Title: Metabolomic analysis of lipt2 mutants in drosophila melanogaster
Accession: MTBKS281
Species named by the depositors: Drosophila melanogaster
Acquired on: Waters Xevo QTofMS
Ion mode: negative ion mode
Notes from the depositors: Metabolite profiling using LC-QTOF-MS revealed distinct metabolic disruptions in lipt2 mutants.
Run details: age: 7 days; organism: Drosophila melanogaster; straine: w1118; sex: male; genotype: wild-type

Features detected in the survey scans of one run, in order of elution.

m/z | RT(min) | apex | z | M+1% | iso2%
101.935 | 6.01 | 5.1e0 | - | - | -
94.929 | 6.01 | 4.1e0 | - | - | -
128.958 | 6.02 | 2.8e1 | - | - | -
120.928 | 6.03 | 8.1e0 | - | - | -
409.915 | 6.03 | 3.0e0 | - | - | -
202.989 | 6.04 | 2.0e1 | - | - | -
116.972 | 6.04 | 1.9e1 | - | - | -
112.982 | 6.04 | 1.8e1 | - | - | -
228.155 | 6.04 | 1.0e1 | - | - | -
125.043 | 6.05 | 6.1e0 | - | - | -
223.019 | 6.05 | 6.1e0 | - | - | -
302.944 | 6.05 | 6.0e0 | - | - | -
61.017 | 6.05 | 3.0e0 | - | - | -
119.950 | 6.05 | 2.0e0 | - | - | -
92.927 | 6.06 | 8.1e0 | - | - | -
74.938 | 6.06 | 6.1e0 | - | - | -
181.072 | 6.08 | 1.8e1 | - | - | -
87.010 | 6.08 | 1.6e1 | - | - | -
159.453 | 6.08 | 4.1e0 | - | - | -
90.997 | 6.08 | 2.0e0 | - | - | -
184.841 | 6.08 | 2.0e0 | - | - | -
157.994 | 6.10 | 2.4e1 | - | - | -
219.047 | 6.10 | 1.0e1 | - | - | -
170.836 | 6.10 | 1.0e1 | - | - | -
108.902 | 6.11 | 2.4e1 | - | - | -
94.929 | 6.11 | 6.1e0 | - | - | -
224.976 | 6.11 | 5.1e0 | - | - | -
202.096 | 6.12 | 1.7e1 | - | - | -
136.890 | 6.12 | 1.6e1 | - | - | -
156.108 | 6.12 | 6.1e0 | - | - | -
133.052 | 6.12 | 2.0e0 | - | - | -
157.990 | 6.13 | 2.1e1 | - | - | -
200.094 | 6.13 | 1.6e1 | - | - | -
228.159 | 6.13 | 1.2e1 | - | - | -
134.945 | 6.13 | 1.1e1 | - | - | -
143.982 | 6.13 | 7.0e0 | - | - | -
132.869 | 6.13 | 2.0e0 | - | - | -
102.958 | 6.15 | 1.2e1 | - | - | -
131.941 | 6.15 | 7.1e0 | - | - | -
172.829 | 6.15 | 6.1e0 | - | - | -
119.036 | 6.16 | 1.9e1 | - | - | -
142.020 | 6.16 | 1.3e1 | - | - | -
174.082 | 6.16 | 4.1e0 | - | - | -
160.936 | 6.17 | 2.4e1 | - | - | -
112.898 | 6.17 | 4.1e0 | - | - | -
110.899 | 6.19 | 2.2e1 | - | - | -
118.930 | 6.19 | 2.0e1 | - | - | -
125.039 | 6.19 | 4.1e0 | - | - | -
144.971 | 6.20 | 1.1e1 | - | - | -
238.999 | 6.20 | 9.1e0 | - | - | -
59.840 | 6.20 | 2.0e0 | - | - | -
199.803 | 6.22 | 6.1e0 | - | - | -
234.973 | 6.23 | 8.1e0 | - | - | -
132.948 | 6.24 | 3.1e1 | - | - | -
72.945 | 6.24 | 2.4e1 | - | - | -
316.884 | 6.24 | 5.1e0 | - | - | -
117.057 | 6.24 | 5.0e0 | - | - | -
197.807 | 6.25 | 1.6e1 | - | - | -
116.927 | 6.26 | 2.3e1 | - | - | -
119.031 | 6.26 | 2.2e1 | - | - | -
116.970 | 6.26 | 2.2e1 | - | - | -
217.045 | 6.26 | 2.1e1 | - | - | -
142.016 | 6.26 | 9.2e0 | - | - | -
113.045 | 6.26 | 6.8e0 | - | - | -
121.035 | 6.26 | 2.0e0 | - | - | -
181.068 | 6.27 | 2.0e1 | - | - | -
153.866 | 6.27 | 7.1e0 | - | - | -
136.893 | 6.29 | 1.7e1 | - | - | -
135.891 | 6.29 | 5.1e0 | - | - | -
112.898 | 6.29 | 5.1e0 | - | - | -
202.094 | 6.30 | 1.5e1 | - | - | -
61.016 | 6.30 | 3.0e0 | - | - | -
89.023 | 6.31 | 1.3e1 | - | - | -
204.091 | 6.31 | 3.0e0 | - | - | -
96.970 | 6.32 | 6.1e0 | - | - | -
858.082 | 6.32 | 3.0e0 | - | - | -
74.944 | 6.33 | 9.1e0 | - | - | -
739.047 | 6.33 | 5.2e0 | - | - | -
576.029 | 6.34 | 3.5e1 | - | - | -
738.056 | 6.34 | 2.2e1 | - | - | -
200.094 | 6.36 | 1.7e1 | - | - | -
202.988 | 6.36 | 1.3e1 | - | - | -
136.888 | 6.36 | 1.2e1 | - | - | -
578.025 | 6.37 | 2.0e1 | - | - | -
433.943 | 6.37 | 5.1e0 | - | - | -
197.026 | 6.37 | 5.1e0 | - | - | -
118.971 | 6.38 | 5.4e0 | - | - | -
119.034 | 6.40 | 2.5e1 | - | - | -
234.980 | 6.40 | 5.1e0 | - | - | -
132.947 | 6.41 | 2.7e1 | - | - | -
74.941 | 6.41 | 1.1e1 | - | - | -
101.933 | 6.41 | 8.1e0 | - | - | -
101.025 | 6.41 | 6.0e0 | - | - | -
192.960 | 6.43 | 7.1e0 | - | - | -
104.953 | 6.43 | 3.0e0 | - | - | -
130.943 | 6.44 | 2.7e1 | - | - | -
202.094 | 6.44 | 1.3e1 | - | - | -
168.833 | 6.44 | 5.1e0 | - | - | -
352.950 | 6.44 | 3.4e0 | - | - | -
99.010 | 6.44 | 3.0e0 | - | - | -
